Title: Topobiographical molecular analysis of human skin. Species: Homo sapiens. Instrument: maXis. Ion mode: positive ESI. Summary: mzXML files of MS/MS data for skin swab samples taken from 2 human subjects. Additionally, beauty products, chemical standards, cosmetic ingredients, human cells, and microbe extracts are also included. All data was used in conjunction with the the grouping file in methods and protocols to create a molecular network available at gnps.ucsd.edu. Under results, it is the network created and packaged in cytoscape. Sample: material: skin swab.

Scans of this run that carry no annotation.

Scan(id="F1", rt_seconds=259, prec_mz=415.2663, mzs=np.array([97.101, 107.084, 125.096, 171.102, 172.107, 189.113, 190.115, 209.116, 227.128, 228.129, 245.138, 261.108, 361.240, 379.241, 381.228, 397.219, 398.227, 413.261]), intensities=np.array([7, 8, 59, 46, 10, 39, 7, 8, 100, 13, 16, 8, 9, 8, 7, 34, 9, 6]))

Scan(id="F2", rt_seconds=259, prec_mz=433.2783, mzs=np.array([97.100, 107.089, 125.096, 135.080, 153.092, 171.103, 189.112, 227.128, 228.131, 229.134, 241.141, 245.138, 246.142, 397.222, 398.225, 415.233, 416.235, 417.240]), intensities=np.array([2, 2, 4, 2, 2, 10, 7, 74, 12, 2, 4, 48, 7, 32, 5, 100, 23, 5]))

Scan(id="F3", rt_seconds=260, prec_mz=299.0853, mzs=np.array([107.048, 156.109, 191.001, 205.023, 208.037, 209.009, 213.004, 225.047, 248.988, 257.248, 263.163, 267.001, 275.264, 281.051, 282.054, 283.050, 290.162, 297.132]), intensities=np.array([18, 19, 24, 20, 21, 24, 18, 22, 18, 24, 15, 20, 15, 100, 36, 18, 15, 16]))

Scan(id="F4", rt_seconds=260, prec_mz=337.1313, mzs=np.array([105.032, 139.074, 149.066, 157.107, 190.127, 195.116, 211.095, 212.101, 225.109, 226.041, 257.169, 272.218, 278.261, 300.069, 301.062, 323.178, 335.178, 335.220]), intensities=np.array([36, 36, 38, 36, 39, 36, 100, 49, 35, 38, 35, 35, 35, 38, 48, 35, 51, 87]))

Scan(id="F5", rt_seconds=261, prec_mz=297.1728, mzs=np.array([93.076, 107.049, 108.053, 133.064, 137.059, 139.078, 189.062, 191.068, 217.112, 225.094, 225.145, 257.077, 273.157, 274.114, 281.049, 282.726, 287.126, 295.244]), intensities=np.array([4, 100, 19, 14, 3, 4, 4, 4, 4, 4, 4, 3, 3, 4, 7, 3, 3, 3]))

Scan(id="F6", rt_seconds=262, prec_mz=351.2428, mzs=np.array([93.068, 99.081, 132.087, 135.116, 158.097, 181.051, 183.100, 189.039, 202.109, 210.081, 228.105, 233.770, 263.166, 271.176, 275.057, 290.115, 341.134, 349.198]), intensities=np.array([62, 64, 56, 54, 51, 56, 62, 59, 56, 54, 74, 64, 100, 59, 54, 59, 56, 69]))

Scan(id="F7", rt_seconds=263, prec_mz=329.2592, mzs=np.array([105.032, 125.097, 139.112, 149.060, 155.106, 156.107, 157.123, 158.122, 159.119, 173.117, 177.130, 195.136, 211.133, 257.190, 275.194, 293.211, 294.215, 311.222]), intensities=np.array([33, 23, 25, 100, 25, 15, 45, 33, 14, 38, 14, 24, 14, 15, 36, 55, 18, 63]))

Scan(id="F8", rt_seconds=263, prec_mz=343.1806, mzs=np.array([93.074, 105.033, 107.087, 108.081, 153.088, 163.075, 164.080, 193.103, 193.123, 209.119, 221.124, 243.006, 262.186, 265.215, 307.193, 309.205, 311.226, 341.072]), intensities=np.array([6, 55, 6, 6, 6, 100, 16, 6, 9, 11, 6, 6, 6, 6, 6, 14, 8, 11]))

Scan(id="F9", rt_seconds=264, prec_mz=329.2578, mzs=np.array([105.035, 123.085, 149.060, 163.114, 171.119, 197.115, 205.122, 258.120, 277.221, 286.277, 291.125, 291.197, 293.209, 294.215, 294.251, 295.230, 312.218, 323.653]), intensities=np.array([24, 11, 100, 12, 10, 10, 12, 11, 11, 12, 11, 25, 21, 11, 12, 12, 12, 12]))

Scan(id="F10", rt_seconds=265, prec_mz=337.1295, mzs=np.array([99.045, 109.111, 123.081, 125.134, 150.094, 167.071, 190.989, 197.118, 219.101, 221.076, 231.111, 275.202, 277.168, 280.145, 294.002, 322.207, 335.144, 335.182]), intensities=np.array([20, 18, 17, 22, 20, 20, 19, 21, 22, 19, 22, 20, 18, 19, 18, 20, 18, 100]))

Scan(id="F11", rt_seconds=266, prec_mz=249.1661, mzs=np.array([129.056, 137.057, 153.046, 161.091, 173.096, 173.120, 174.071, 179.082, 189.133, 193.074, 193.132, 208.101, 213.042, 215.183, 217.089, 238.118, 246.062, 247.131]), intensities=np.array([22, 21, 24, 25, 22, 20, 24, 24, 23, 21, 24, 21, 20, 20, 27, 20, 20, 100]))

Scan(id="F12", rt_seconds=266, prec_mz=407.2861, mzs=np.array([119.088, 121.037, 125.096, 155.110, 171.102, 199.135, 217.144, 228.126, 238.085, 259.092, 275.122, 277.217, 297.146, 369.224, 371.240, 387.237, 388.237, 405.230]), intensities=np.array([23, 29, 29, 21, 27, 30, 37, 24, 23, 22, 22, 24, 24, 29, 44, 100, 31, 27]))

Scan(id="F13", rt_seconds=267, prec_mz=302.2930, mzs=np.array([123.084, 183.176, 200.198, 221.224, 225.146, 234.222, 236.236, 238.253, 246.226, 249.221, 264.229, 265.234, 266.248, 267.251, 268.259, 272.126, 284.258, 300.058]), intensities=np.array([2, 7, 3, 3, 3, 3, 19, 3, 3, 5, 12, 3, 100, 12, 2, 2, 12, 3]))

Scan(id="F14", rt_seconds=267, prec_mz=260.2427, mzs=np.array([106.086, 107.094, 116.057, 151.014, 153.066, 155.146, 165.052, 181.121, 185.111, 193.105, 199.169, 206.123, 217.089, 221.073, 226.058, 242.105, 242.214, 244.226]), intensities=np.array([100, 11, 13, 15, 16, 13, 11, 13, 11, 15, 65, 11, 13, 11, 17, 12, 20, 12]))

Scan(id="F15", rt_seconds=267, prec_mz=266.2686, mzs=np.array([91.056, 115.004, 124.066, 132.961, 137.094, 145.097, 148.116, 163.114, 177.106, 179.003, 191.104, 201.090, 207.169, 234.217, 236.239, 248.858, 249.235, 264.230]), intensities=np.array([38, 40, 40, 40, 45, 43, 38, 43, 40, 41, 38, 41, 40, 62, 100, 43, 40, 47]))

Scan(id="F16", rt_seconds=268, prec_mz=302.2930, mzs=np.array([135.113, 165.166, 167.145, 183.173, 194.073, 207.137, 236.238, 237.239, 248.239, 249.220, 264.233, 265.232, 266.248, 267.250, 268.256, 283.228, 284.257, 285.268]), intensities=np.array([2, 3, 4, 5, 2, 3, 10, 5, 7, 7, 9, 4, 100, 26, 3, 3, 13, 3]))

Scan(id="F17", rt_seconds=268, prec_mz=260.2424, mzs=np.array([106.087, 141.116, 153.076, 155.142, 159.116, 161.066, 176.107, 181.067, 188.030, 189.051, 193.063, 199.165, 206.074, 207.169, 209.152, 216.062, 228.114, 237.116]), intensities=np.array([100, 26, 29, 31, 27, 31, 26, 27, 29, 28, 24, 46, 31, 36, 33, 27, 38, 29]))

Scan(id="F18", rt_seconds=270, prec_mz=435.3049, mzs=np.array([101.060, 105.030, 197.143, 211.137, 228.136, 244.101, 245.139, 277.134, 277.164, 291.067, 293.208, 296.099, 317.127, 317.686, 321.169, 327.161, 365.132, 433.250]), intensities=np.array([42, 37, 34, 37, 39, 36, 59, 34, 39, 36, 37, 41, 41, 36, 48, 37, 39, 100]))

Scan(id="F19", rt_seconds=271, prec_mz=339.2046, mzs=np.array([107.020, 109.103, 111.078, 133.096, 161.114, 163.075, 193.118, 219.165, 290.135, 298.169, 302.175, 303.078, 307.155, 316.161, 319.159, 331.183, 337.105, 337.200]), intensities=np.array([4, 5, 4, 3, 3, 8, 3, 4, 3, 4, 4, 3, 3, 3, 4, 4, 100, 6]))

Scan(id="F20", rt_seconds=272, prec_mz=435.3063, mzs=np.array([128.060, 132.975, 159.091, 177.127, 181.059, 193.092, 227.128, 229.139, 245.136, 246.145, 247.174, 253.170, 272.218, 399.233, 400.242, 419.168, 433.232, 433.255]), intensities=np.array([41, 41, 39, 39, 45, 45, 100, 64, 95, 64, 46, 43, 41, 100, 55, 41, 75, 80]))

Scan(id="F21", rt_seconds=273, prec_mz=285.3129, mzs=np.array([95.083, 103.077, 106.084, 113.061, 157.094, 187.170, 207.034, 229.967, 232.080, 237.104, 240.232, 241.233, 251.203, 252.121, 261.064, 265.260, 283.154]), intensities=np.array([2, 2, 3, 5, 2, 2, 2, 2, 2, 2, 100, 17, 3, 2, 2, 2, 3]))

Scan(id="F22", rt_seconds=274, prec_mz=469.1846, mzs=np.array([109.061, 111.080, 135.116, 147.096, 193.107, 209.042, 224.096, 233.080, 249.080, 261.107, 267.096, 304.082, 325.147, 355.171, 415.290, 466.242, 467.234, 467.263]), intensities=np.array([33, 39, 35, 32, 32, 41, 36, 39, 39, 55, 42, 48, 42, 39, 38, 100, 52, 71]))

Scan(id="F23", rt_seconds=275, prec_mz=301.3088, mzs=np.array([113.059, 128.148, 175.111, 183.098, 195.105, 209.082, 211.137, 229.226, 240.169, 240.233, 241.235, 276.258, 277.085, 283.087, 283.178, 285.097, 285.209, 299.282]), intensities=np.array([7, 4, 3, 2, 3, 3, 3, 2, 2, 100, 22, 3, 2, 4, 3, 2, 2, 3]))

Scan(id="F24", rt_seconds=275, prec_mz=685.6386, mzs=np.array([95.091, 105.068, 157.101, 173.102, 182.000, 213.187, 240.232, 241.237, 337.220, 343.296, 344.304, 365.279, 461.306, 473.730, 530.308, 533.408, 659.802, 682.381]), intensities=np.array([7, 6, 7, 6, 8, 6, 100, 23, 6, 76, 19, 11, 7, 8, 7, 7, 7, 8]))

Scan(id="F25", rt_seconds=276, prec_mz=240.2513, mzs=np.array([95.084, 104.997, 105.035, 123.043, 141.066, 143.085, 145.075, 161.026, 161.079, 163.076, 164.076, 165.083, 176.836, 180.111, 183.174, 196.117, 197.012, 210.086]), intensities=np.array([8, 10, 51, 9, 10, 11, 10, 8, 8, 100, 26, 9, 9, 10, 23, 8, 11, 9]))

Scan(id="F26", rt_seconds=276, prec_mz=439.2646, mzs=np.array([111.041, 123.081, 125.101, 177.114, 225.094, 246.075, 249.151, 266.135, 267.184, 283.168, 289.161, 303.099, 317.141, 351.203, 398.214, 404.231, 437.250, 437.286]), intensities=np.array([67, 56, 64, 56, 56, 62, 56, 56, 62, 56, 64, 59, 64, 59, 59, 56, 72, 100]))

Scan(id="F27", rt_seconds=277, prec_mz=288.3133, mzs=np.array([106.086, 122.924, 125.096, 157.084, 165.134, 174.988, 207.094, 207.141, 224.238, 236.141, 237.040, 241.232, 244.132, 252.172, 253.178, 269.157, 272.258, 286.294]), intensities=np.array([100, 27, 25, 39, 26, 35, 26, 25, 30, 25, 31, 34, 29, 25, 26, 47, 55, 43]))

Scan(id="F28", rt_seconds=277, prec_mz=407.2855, mzs=np.array([93.043, 105.064, 121.099, 149.977, 155.143, 218.089, 219.135, 260.152, 278.208, 293.215, 294.155, 319.671, 346.691, 354.658, 365.133, 401.219, 404.235, 405.265]), intensities=np.array([58, 39, 42, 41, 63, 41, 39, 44, 39, 56, 44, 42, 41, 42, 66, 53, 42, 100]))

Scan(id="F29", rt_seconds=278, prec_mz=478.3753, mzs=np.array([119.084, 123.039, 123.084, 137.936, 141.090, 210.181, 211.130, 255.139, 261.109, 277.138, 298.272, 316.286, 317.290, 318.285, 337.202, 358.298, 460.326, 461.333]), intensities=np.array([15, 14, 16, 15, 16, 15, 15, 21, 23, 15, 19, 100, 48, 16, 17, 15, 17, 17]))

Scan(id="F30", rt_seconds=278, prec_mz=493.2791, mzs=np.array([107.083, 123.118, 133.103, 213.126, 219.132, 241.011, 243.176, 247.089, 303.202, 312.203, 334.095, 338.188, 342.141, 383.218, 407.275, 457.260, 477.272, 491.300]), intensities=np.array([100, 53, 53, 53, 53, 51, 55, 55, 64, 51, 53, 55, 55, 55, 51, 70, 85, 72]))

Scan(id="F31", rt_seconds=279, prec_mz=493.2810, mzs=np.array([143.109, 193.121, 210.057, 227.061, 251.159, 261.102, 273.168, 280.134, 282.128, 335.703, 358.115, 455.299, 457.279, 459.269, 459.308, 490.272, 491.249, 491.261]), intensities=np.array([48, 32, 41, 33, 36, 37, 44, 33, 33, 35, 36, 35, 43, 36, 33, 41, 100, 67]))

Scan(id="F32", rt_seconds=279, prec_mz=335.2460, mzs=np.array([128.071, 135.085, 141.111, 149.058, 149.095, 150.062, 151.038, 151.097, 165.128, 232.098, 239.126, 253.063, 268.097, 273.072, 295.121, 296.201, 306.114, 333.199]), intensities=np.array([36, 32, 33, 58, 35, 100, 35, 36, 32, 41, 33, 35, 41, 35, 33, 33, 36, 35]))

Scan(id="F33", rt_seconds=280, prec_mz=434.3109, mzs=np.array([121.101, 135.042, 139.056, 155.072, 197.126, 205.167, 227.127, 228.139, 229.142, 283.161, 379.171, 399.237, 400.239, 402.286, 402.697, 417.258, 431.242, 432.246]), intensities=np.array([18, 22, 19, 23, 18, 18, 53, 25, 19, 18, 21, 100, 44, 19, 19, 26, 21, 18]))

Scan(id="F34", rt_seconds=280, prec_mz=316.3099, mzs=np.array([101.070, 105.033, 106.038, 123.041, 133.106, 149.060, 150.065, 154.123, 189.133, 195.099, 209.157, 226.100, 250.253, 273.157, 280.263, 281.262, 298.274, 299.271]), intensities=np.array([4, 21, 6, 4, 4, 100, 13, 4, 4, 4, 4, 7, 7, 4, 25, 10, 6, 5]))

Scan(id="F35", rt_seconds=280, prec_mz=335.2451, mzs=np.array([105.001, 137.096, 149.059, 150.062, 151.105, 177.071, 195.082, 228.099, 231.054, 235.082, 251.232, 261.224, 271.815, 287.068, 289.147, 299.224, 301.175, 316.291]), intensities=np.array([32, 32, 64, 100, 33, 33, 40, 36, 33, 32, 39, 33, 38, 38, 33, 38, 35, 35]))

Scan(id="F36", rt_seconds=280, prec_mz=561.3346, mzs=np.array([221.156, 233.107, 365.056, 365.135, 374.199, 385.209, 387.201, 401.206, 420.240, 501.335, 506.315, 507.289, 507.361, 525.270, 525.372, 542.381, 559.301, 561.337]), intensities=np.array([32, 33, 33, 100, 63, 41, 36, 43, 35, 33, 33, 43, 40, 33, 52, 40, 33, 73]))

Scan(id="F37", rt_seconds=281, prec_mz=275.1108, mzs=np.array([98.096, 113.061, 115.055, 115.112, 133.102, 161.101, 163.069, 165.128, 192.139, 210.196, 212.946, 215.139, 232.113, 233.068, 246.134, 253.129, 263.082, 267.151]), intensities=np.array([66, 66, 69, 63, 69, 66, 100, 77, 71, 66, 71, 71, 69, 71, 71, 69, 66, 77]))

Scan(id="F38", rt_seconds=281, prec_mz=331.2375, mzs=np.array([104.017, 105.034, 122.925, 125.096, 126.105, 149.060, 150.064, 171.101, 172.105, 189.113, 194.995, 228.096, 233.050, 251.055, 259.201, 279.194, 297.204, 313.207]), intensities=np.array([8, 31, 8, 22, 8, 100, 22, 52, 9, 52, 10, 8, 10, 14, 12, 13, 10, 10]))

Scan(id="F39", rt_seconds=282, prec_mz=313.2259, mzs=np.array([105.033, 133.108, 135.090, 137.106, 149.060, 150.059, 153.100, 155.105, 171.098, 173.121, 206.160, 233.184, 263.072, 277.220, 279.197, 280.263, 293.215, 313.230]), intensities=np.array([36, 8, 7, 8, 100, 7, 7, 7, 7, 10, 7, 12, 8, 7, 24, 20, 12, 7]))

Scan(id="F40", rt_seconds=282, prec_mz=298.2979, mzs=np.array([109.068, 137.052, 153.093, 163.109, 171.106, 194.125, 195.174, 241.150, 248.234, 250.252, 260.136, 264.086, 268.262, 278.252, 279.191, 280.264, 281.264, 282.268]), intensities=np.array([8, 7, 8, 8, 8, 8, 8, 7, 8, 22, 8, 7, 13, 14, 16, 100, 15, 12]))

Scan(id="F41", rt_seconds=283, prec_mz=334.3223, mzs=np.array([105.032, 134.108, 149.059, 150.062, 165.093, 169.091, 178.987, 181.166, 247.167, 268.123, 268.270, 271.078, 293.052, 294.230, 316.286, 317.290, 318.264, 332.211]), intensities=np.array([35, 11, 100, 22, 14, 10, 12, 12, 10, 13, 10, 11, 11, 13, 32, 15, 11, 11]))

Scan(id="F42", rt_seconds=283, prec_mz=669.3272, mzs=np.array([95.049, 95.083, 133.099, 161.094, 169.100, 181.107, 193.088, 203.101, 219.071, 316.284, 317.283, 365.140, 365.196, 366.132, 428.213, 593.351, 609.251, 667.348]), intensities=np.array([35, 56, 32, 40, 47, 37, 36, 33, 41, 100, 32, 45, 32, 32, 35, 33, 45, 46]))

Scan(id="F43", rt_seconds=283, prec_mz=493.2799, mzs=np.array([84.901, 145.098, 151.041, 169.125, 206.068, 213.132, 221.149, 239.160, 261.102, 263.095, 334.200, 342.012, 347.124, 442.708, 455.248, 459.216, 476.286, 491.285]), intensities=np.array([69, 69, 69, 72, 78, 72, 72, 91, 97, 75, 69, 69, 78, 81, 72, 75, 78, 100]))

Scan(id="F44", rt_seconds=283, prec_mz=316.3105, mzs=np.array([105.033, 149.060, 150.062, 197.191, 248.238, 250.253, 251.257, 262.252, 263.240, 278.246, 280.264, 281.267, 282.263, 298.273]), intensities=np.array([4, 16, 3, 4, 3, 14, 3, 3, 2, 4, 100, 19, 2, 10]))

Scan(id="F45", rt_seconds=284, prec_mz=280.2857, mzs=np.array([107.075, 114.103, 131.049, 132.970, 133.101, 140.109, 164.080, 179.053, 201.172, 241.094, 245.193, 248.235, 250.256, 255.113, 261.133, 262.254, 277.114, 278.145]), intensities=np.array([38, 48, 37, 42, 60, 42, 42, 48, 40, 42, 38, 38, 100, 50, 45, 63, 38, 45]))

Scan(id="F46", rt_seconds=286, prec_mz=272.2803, mzs=np.array([99.042, 104.070, 105.034, 105.070, 121.100, 125.097, 130.097, 133.847, 137.131, 161.134, 164.075, 165.059, 187.112, 211.205, 236.236, 237.186, 254.247, 255.255]), intensities=np.array([7, 8, 13, 14, 7, 8, 7, 8, 7, 8, 7, 7, 7, 10, 22, 29, 100, 27]))

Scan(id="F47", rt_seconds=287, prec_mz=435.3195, mzs=np.array([97.038, 121.038, 131.090, 163.073, 180.982, 196.108, 227.067, 228.132, 236.147, 245.143, 251.099, 277.207, 280.075, 285.125, 350.183, 373.165, 415.254, 433.253]), intensities=np.array([38, 29, 29, 29, 34, 29, 30, 59, 28, 28, 28, 29, 30, 29, 29, 35, 43, 100]))

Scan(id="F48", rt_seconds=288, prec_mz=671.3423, mzs=np.array([163.072, 169.104, 199.127, 261.102, 289.092, 289.191, 307.190, 330.205, 338.115, 365.136, 366.145, 369.135, 469.220, 546.714, 609.262, 655.378, 669.274, 669.382]), intensities=np.array([39, 22, 22, 20, 20, 21, 22, 29, 20, 20, 27, 23, 30, 22, 22, 22, 100, 33]))

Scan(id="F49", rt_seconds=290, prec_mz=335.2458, mzs=np.array([105.032, 118.068, 120.079, 131.083, 149.099, 150.064, 167.104, 201.008, 203.133, 207.086, 231.099, 245.054, 257.099, 304.193, 317.173, 318.935, 333.168, 333.197]), intensities=np.array([41, 26, 22, 22, 24, 100, 22, 22, 24, 24, 24, 23, 23, 24, 23, 26, 42, 35]))

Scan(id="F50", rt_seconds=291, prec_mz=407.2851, mzs=np.array([119.082, 121.040, 139.046, 163.076, 213.123, 213.155, 233.185, 265.138, 281.174, 298.674, 325.121, 365.141, 369.242, 389.242, 390.246, 391.253, 397.657, 405.224]), intensities=np.array([19, 74, 18, 24, 20, 20, 20, 24, 20, 20, 20, 27, 20, 100, 26, 31, 20, 38]))

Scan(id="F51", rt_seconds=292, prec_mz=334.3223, mzs=np.array([105.033, 106.035, 145.102, 149.060, 150.061, 177.161, 238.091, 246.075, 250.067, 251.203, 257.989, 263.266, 270.284, 298.148, 313.174, 315.194, 316.287, 332.315]), intensities=np.array([51, 12, 8, 100, 21, 8, 8, 9, 7, 7, 7, 8, 14, 8, 7, 7, 15, 54]))

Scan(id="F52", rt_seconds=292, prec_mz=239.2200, mzs=np.array([94.965, 95.084, 105.034, 106.035, 121.100, 123.042, 145.023, 151.110, 156.064, 163.075, 164.078, 165.131, 173.088, 193.200, 197.092, 203.178, 211.208, 218.109]), intensities=np.array([6, 7, 58, 9, 7, 8, 6, 10, 6, 100, 7, 6, 7, 6, 6, 17, 24, 8]))

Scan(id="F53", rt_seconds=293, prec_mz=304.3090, mzs=np.array([119.088, 121.101, 124.119, 135.113, 142.095, 149.129, 163.071, 183.031, 197.187, 205.129, 227.064, 242.089, 250.185, 256.261, 267.198, 268.264, 286.277, 287.278]), intensities=np.array([14, 16, 15, 19, 19, 23, 16, 14, 17, 18, 15, 20, 16, 44, 27, 100, 77, 24]))

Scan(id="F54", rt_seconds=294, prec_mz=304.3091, mzs=np.array([99.044, 118.087, 141.087, 167.148, 220.119, 223.165, 256.264, 257.267, 268.188, 268.261, 269.265, 274.097, 274.173, 286.276, 287.273, 290.101, 291.678, 294.179]), intensities=np.array([37, 49, 31, 30, 47, 31, 74, 30, 33, 100, 43, 35, 32, 94, 35, 31, 32, 31]))

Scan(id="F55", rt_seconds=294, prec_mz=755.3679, mzs=np.array([93.072, 96.084, 105.034, 133.087, 138.963, 155.084, 177.114, 198.110, 243.145, 253.154, 257.201, 335.189, 413.234, 523.639, 598.316, 605.041, 646.337, 753.411]), intensities=np.array([72, 67, 72, 64, 67, 67, 64, 67, 64, 82, 64, 72, 82, 69, 69, 74, 72, 100]))

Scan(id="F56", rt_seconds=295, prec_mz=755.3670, mzs=np.array([105.070, 117.070, 123.083, 125.060, 129.069, 135.076, 169.102, 170.110, 183.090, 195.120, 196.116, 246.081, 265.143, 593.889, 654.425, 753.360, 753.402, 753.464]), intensities=np.array([100, 62, 67, 69, 51, 56, 73, 53, 49, 64, 53, 64, 78, 58, 56, 56, 55, 51]))

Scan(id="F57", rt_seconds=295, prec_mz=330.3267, mzs=np.array([98.987, 105.034, 115.008, 120.908, 120.924, 135.014, 141.093, 149.060, 150.063, 174.129, 208.140, 251.084, 277.214, 292.229, 295.220, 295.253, 308.107, 315.130]), intensities=np.array([12, 46, 8, 11, 10, 8, 10, 100, 22, 9, 8, 8, 11, 8, 8, 8, 8, 8]))

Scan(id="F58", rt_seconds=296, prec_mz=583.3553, mzs=np.array([125.098, 135.060, 135.081, 161.106, 166.093, 211.137, 213.123, 227.124, 267.154, 275.202, 303.127, 305.224, 363.229, 400.295, 558.294, 580.354, 581.281, 581.332]), intensities=np.array([39, 36, 38, 45, 41, 36, 38, 56, 53, 39, 39, 39, 47, 59, 38, 38, 39, 100]))

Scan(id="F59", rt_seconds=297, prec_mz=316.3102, mzs=np.array([105.033, 125.097, 149.060, 150.064, 167.102, 171.101, 189.111, 236.238, 254.250, 262.253, 263.237, 268.260, 280.263, 281.266, 283.185, 298.273, 299.274, 300.280]), intensities=np.array([26, 7, 100, 11, 7, 15, 17, 7, 14, 6, 5, 7, 52, 21, 6, 90, 18, 5]))

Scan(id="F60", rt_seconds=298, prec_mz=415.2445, mzs=np.array([93.066, 116.061, 119.085, 120.089, 123.123, 133.065, 135.082, 136.083, 194.112, 229.142, 274.101, 283.173, 306.156, 367.167, 383.246, 388.196, 407.218, 413.258]), intensities=np.array([5, 5, 100, 11, 5, 5, 15, 9, 5, 12, 5, 5, 5, 6, 12, 5, 5, 5]))
